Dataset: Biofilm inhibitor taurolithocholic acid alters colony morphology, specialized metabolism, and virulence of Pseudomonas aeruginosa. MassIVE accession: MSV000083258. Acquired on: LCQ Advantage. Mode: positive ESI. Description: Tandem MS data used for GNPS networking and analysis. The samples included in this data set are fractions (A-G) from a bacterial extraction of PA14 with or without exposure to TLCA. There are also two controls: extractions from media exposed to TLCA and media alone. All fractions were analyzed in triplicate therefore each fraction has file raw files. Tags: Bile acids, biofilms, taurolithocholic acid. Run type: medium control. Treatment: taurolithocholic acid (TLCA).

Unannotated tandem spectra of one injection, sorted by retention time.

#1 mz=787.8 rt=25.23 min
428.4 ... 446
442.3 ... 406
651.6 ... 328
680.1 ... 644
702.9 ... 264
719.0 ... 419
723.2 ... 326
727.2 ... 738
740.9 ... 154
755.2 ... 347
758.4 ... 828
769.3 ... 1000
769.9 ... 266
771.5 ... 155

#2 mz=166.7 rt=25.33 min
73.7 ... 82
74.8 ... 47
106.7 ... 41
119.8 ... 653
132.8 ... 91
134.6 ... 1000
139.1 ... 66
147.4 ... 104
148.9 ... 174
152.4 ... 961
163.0 ... 46
164.7 ... 99
166.5 ... 387

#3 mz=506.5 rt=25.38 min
244.5 ... 494
390.9 ... 431
393.9 ... 362
394.5 ... 923
411.2 ... 216
443.1 ... 381
460.7 ... 371
471.0 ... 335
473.0 ... 244
475.8 ... 210
476.8 ... 409
481.7 ... 1000
492.6 ... 482
497.7 ... 812

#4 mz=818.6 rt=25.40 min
332.1 ... 174
539.8 ... 387
597.8 ... 241
663.2 ... 994
696.6 ... 342
720.0 ... 622
750.0 ... 417
754.1 ... 508
771.6 ... 511
786.2 ... 1000
789.6 ... 227
798.9 ... 386
801.1 ... 677
804.8 ... 305

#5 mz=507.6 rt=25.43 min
348.2 ... 238
376.5 ... 292
382.7 ... 402
401.8 ... 467
404.7 ... 250
422.3 ... 231
443.0 ... 329
455.2 ... 674
470.1 ... 875
484.3 ... 759
489.0 ... 523
489.8 ... 358
492.4 ... 1000
495.3 ... 411

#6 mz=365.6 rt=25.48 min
182.7 ... 78
193.5 ... 168
240.7 ... 61
252.7 ... 139
288.1 ... 237
301.7 ... 131
313.8 ... 95
324.6 ... 110
332.9 ... 375
337.4 ... 65
347.8 ... 1000
349.6 ... 119
350.8 ... 240
358.1 ... 258

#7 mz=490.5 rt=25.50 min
222.5 ... 130
266.7 ... 363
298.4 ... 79
364.6 ... 80
377.9 ... 98
378.7 ... 1000
396.5 ... 133
410.1 ... 226
419.4 ... 88
440.7 ... 248
442.4 ... 147
476.4 ... 94
480.2 ... 275
490.1 ... 154

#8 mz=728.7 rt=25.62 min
356.0 ... 507
356.9 ... 443
415.5 ... 239
521.6 ... 747
540.8 ... 359
573.8 ... 467
583.0 ... 607
609.2 ... 222
611.5 ... 446
617.9 ... 229
622.7 ... 278
633.3 ... 1000
646.1 ... 237
699.5 ... 370

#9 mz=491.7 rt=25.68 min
266.7 ... 655
267.7 ... 192
310.4 ... 194
352.3 ... 256
378.3 ... 1000
378.9 ... 623
379.7 ... 173
383.4 ... 131
397.0 ... 220
409.0 ... 173
410.1 ... 240
411.5 ... 334
444.8 ... 261
472.9 ... 184

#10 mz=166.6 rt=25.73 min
74.8 ... 98
105.0 ... 72
106.9 ... 75
118.9 ... 122
119.9 ... 789
120.9 ... 42
133.7 ... 230
134.6 ... 969
137.3 ... 37
138.7 ... 144
148.9 ... 384
151.6 ... 55
152.5 ... 1000
166.7 ... 163

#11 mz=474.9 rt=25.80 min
334.5 ... 645
348.7 ... 292
350.5 ... 139
351.9 ... 1000
352.6 ... 270
362.8 ... 376
364.1 ... 121
366.2 ... 809
369.5 ... 95
379.1 ... 136
380.2 ... 970
393.6 ... 174
394.4 ... 558
474.9 ... 154

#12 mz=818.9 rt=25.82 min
364.4 ... 167
368.7 ... 284
443.0 ... 125
500.6 ... 206
506.6 ... 167
608.7 ... 313
647.9 ... 143
691.7 ... 694
706.1 ... 351
706.9 ... 606
755.4 ... 390
771.5 ... 367
809.1 ... 214
819.1 ... 1000

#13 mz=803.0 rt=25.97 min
398.8 ... 191
410.3 ... 222
450.1 ... 470
530.0 ... 227
548.1 ... 245
604.6 ... 459
614.5 ... 1000
681.8 ... 487
688.3 ... 225
700.4 ... 491
703.1 ... 265
756.8 ... 162
773.1 ... 499
802.7 ... 466

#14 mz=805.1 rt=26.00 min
413.1 ... 1000
414.0 ... 948
423.9 ... 30
426.3 ... 32
621.0 ... 44
668.9 ... 59
684.7 ... 45
687.9 ... 46
705.3 ... 23
730.5 ... 49
736.8 ... 104
758.9 ... 36
803.5 ... 50

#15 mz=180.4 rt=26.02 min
73.8 ... 95
101.4 ... 115
105.7 ... 84
122.6 ... 116
135.0 ... 141
148.6 ... 303
152.9 ... 157
161.2 ... 246
162.8 ... 1000
166.2 ... 186
180.1 ... 792

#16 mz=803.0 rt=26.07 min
354.7 ... 197
519.5 ... 1000
553.7 ... 429
581.4 ... 199
715.3 ... 303
729.1 ... 117
739.3 ... 181
740.5 ... 757
757.7 ... 750
770.1 ... 242
773.0 ... 845
791.5 ... 258
793.9 ... 362
803.2 ... 469

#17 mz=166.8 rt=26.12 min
106.8 ... 79
119.9 ... 959
134.6 ... 1000
137.6 ... 105
147.9 ... 231
148.7 ... 455
149.4 ... 66
151.7 ... 301
152.4 ... 813
164.4 ... 53
166.8 ... 575

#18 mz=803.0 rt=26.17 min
320.1 ... 185
460.1 ... 116
464.4 ... 106
559.3 ... 613
690.5 ... 191
706.9 ... 340
723.2 ... 76
752.5 ... 187
756.3 ... 138
772.9 ... 372
783.9 ... 234
784.7 ... 190
803.0 ... 1000

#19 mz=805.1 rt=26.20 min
413.0 ... 1000
414.0 ... 905
421.9 ... 26
469.1 ... 27
484.1 ... 41
597.8 ... 30
608.1 ... 59
720.0 ... 108
753.7 ... 21
758.1 ... 28
785.6 ... 40
790.7 ... 35
804.8 ... 34

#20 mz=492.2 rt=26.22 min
266.9 ... 449
267.6 ... 519
285.7 ... 235
293.7 ... 319
299.0 ... 493
360.8 ... 231
363.0 ... 282
379.5 ... 1000
395.4 ... 359
397.5 ... 344
411.1 ... 236
473.6 ... 410
475.1 ... 227
491.9 ... 322

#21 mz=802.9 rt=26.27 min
607.0 ... 272
641.2 ... 83
667.6 ... 1000
670.2 ... 376
672.9 ... 390
685.0 ... 838
729.3 ... 283
766.2 ... 641
770.5 ... 257
771.8 ... 881
802.8 ... 269

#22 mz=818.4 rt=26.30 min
458.4 ... 247
564.2 ... 348
575.4 ... 276
630.3 ... 370
638.7 ... 313
688.9 ... 325
703.5 ... 193
732.5 ... 252
754.7 ... 182
778.8 ... 179
786.7 ... 159
788.5 ... 172
816.9 ... 1000
818.1 ... 735

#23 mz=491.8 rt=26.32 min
266.5 ... 574
267.7 ... 95
334.5 ... 168
350.5 ... 105
352.1 ... 125
365.7 ... 170
378.6 ... 1000
396.7 ... 279
409.3 ... 246
410.1 ... 302
411.4 ... 199
417.4 ... 88
451.1 ... 105
466.7 ... 283

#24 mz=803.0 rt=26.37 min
372.3 ... 562
444.8 ... 331
496.5 ... 401
533.2 ... 342
603.7 ... 412
703.0 ... 868
716.9 ... 1000
734.0 ... 505
738.6 ... 878
742.3 ... 389
743.4 ... 356
745.3 ... 705
756.9 ... 854
771.0 ... 326

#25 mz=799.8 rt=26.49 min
274.6 ... 300
478.7 ... 312
528.7 ... 179
600.4 ... 978
674.1 ... 393
683.2 ... 1000
702.1 ... 313
729.2 ... 952
752.7 ... 373
781.2 ... 620
782.4 ... 268
785.4 ... 225
797.7 ... 161
800.1 ... 861

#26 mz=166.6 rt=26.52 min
83.6 ... 46
117.6 ... 51
119.9 ... 1000
130.8 ... 63
133.7 ... 57
134.6 ... 848
139.0 ... 37
148.7 ... 712
152.5 ... 663
162.8 ... 94
166.9 ... 49

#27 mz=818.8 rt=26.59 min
522.7 ... 540
532.2 ... 313
637.2 ... 636
654.2 ... 293
719.7 ... 257
724.0 ... 1000
751.2 ... 329
755.3 ... 291
767.2 ... 617
772.9 ... 679
786.5 ... 277
790.5 ... 554
803.6 ... 251
818.8 ... 729

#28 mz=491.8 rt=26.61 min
266.6 ... 474
299.3 ... 64
352.4 ... 123
354.7 ... 90
367.5 ... 77
378.7 ... 1000
379.7 ... 188
397.4 ... 148
409.9 ... 330
410.7 ... 246
411.5 ... 105
416.1 ... 93
440.1 ... 88
475.5 ... 91

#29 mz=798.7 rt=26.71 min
412.7 ... 361
440.0 ... 811
471.5 ... 779
603.4 ... 391
614.6 ... 675
677.3 ... 1000
682.8 ... 687
686.1 ... 462
687.3 ... 107
740.4 ... 295
766.4 ... 296
767.3 ... 958
784.1 ... 337

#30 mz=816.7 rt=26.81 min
454.6 ... 609
456.3 ... 225
457.5 ... 1000
469.9 ... 227
639.8 ... 398
689.9 ... 249
719.9 ... 213
741.6 ... 452
766.5 ... 462
770.2 ... 628
784.4 ... 534
793.0 ... 622
798.5 ... 242
815.2 ... 740
